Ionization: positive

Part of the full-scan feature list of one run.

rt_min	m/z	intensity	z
5.30	700.275	4.0e1	-
5.33	140.994	9.5e1	-
5.33	156.989	3.0e1	-
5.34	140.996	9.1e1	-
5.34	142.989	4.0e1	-
5.35	139.989	7.2e1	-
5.35	541.192	3.4e1	-
5.36	443.056	6.3e1	-
5.36	465.104	3.4e1	-
5.37	592.177	8.3e1	-
5.37	445.053	3.2e1	-
5.38	615.139	9.3e1	-
5.39	297.083	3.3e1	-
5.40	125.966	7.5e1	-
5.41	101.966	8.2e1	-
5.42	178.991	6.2e1	-
5.42	322.988	3.5e1	-
5.42	126.968	3.0e1	-
5.43	140.953	1.0e2	-
5.43	141.959	8.8e1	-
5.43	116.966	3.2e1	-
5.44	871.329	6.1e1	-
5.45	297.087	3.6e1	-
5.45	119.960	3.2e1	-
5.46	207.142	7.9e1	-
5.46	207.064	4.3e1	-
5.47	154.969	7.1e1	-
5.47	335.162	4.6e1	-
5.48	432.110	5.7e1	-
5.51	114.961	5.5e1	-
5.51	177.055	4.6e1	-
5.53	457.208	8.8e1	-
5.55	138.980	1.3e2	-
5.58	142.992	4.2e1	-
5.64	601.268	1.3e2	-
5.64	186.982	8.5e1	-
5.64	229.142	6.2e1	-
5.65	207.157	6.4e1	-
5.65	575.185	4.1e1	-
5.66	551.133	8.2e1	1
5.67	100.959	4.2e1	-
5.67	605.290	3.4e1	-
5.67	526.224	9.0e1	1
5.67	141.961	8.0e1	-
5.67	482.226	5.0e1	-
5.67	622.292	4.2e1	-
5.68	697.271	9.6e1	1
5.68	621.299	8.6e1	-
5.70	133.976	4.9e1	-
5.71	457.207	8.1e1	1
5.72	809.329	1.3e2	-
5.75	177.055	5.5e1	-
5.75	133.975	4.5e1	-
5.76	140.995	7.4e1	-
5.76	100.958	3.3e1	-
5.77	145.956	1.1e2	-
5.77	182.962	6.7e1	-
5.78	142.992	3.8e1	-
5.78	439.195	3.2e1	-
5.78	191.143	5.8e1	-
5.78	297.084	4.2e1	-
5.79	149.024	4.0e1	-
5.80	171.149	4.6e1	-
5.81	551.130	4.3e1	1
5.82	137.965	7.9e1	-
5.82	192.052	7.1e1	-
5.83	128.953	4.3e1	-
5.85	139.988	8.1e1	-
5.86	679.261	4.3e1	-
5.87	141.959	7.8e1	-
5.88	177.056	4.8e1	-
5.89	186.972	8.9e1	-
5.89	119.959	3.5e1	-
5.89	140.993	1.0e2	-
5.89	513.058	8.4e1	-
5.89	408.994	4.0e1	-
5.89	317.048	3.5e1	-
5.90	547.141	1.0e2	1
5.91	737.095	7.9e1	-
5.91	112.018	6.1e1	-
5.91	182.964	5.4e1	-
5.91	739.093	4.2e1	-
5.92	591.287	1.0e2	-
5.92	651.271	3.5e1	-
5.93	573.268	1.2e2	1
5.93	667.258	9.2e1	-
5.93	617.259	7.4e1	1
5.93	512.205	7.2e1	-
5.93	186.982	5.5e1	-
5.93	1237.045	3.5e1	2
5.94	619.280	1.0e2	-
5.94	633.256	4.1e1	-
5.96	202.126	1.2e2	-
5.96	488.130	1.1e2	-
5.96	371.990	7.4e1	-
5.96	414.165	6.9e1	-
5.96	447.086	5.7e1	-
5.96	527.049	5.2e1	-
5.96	504.063	5.2e1	-
5.96	573.048	5.1e1	-
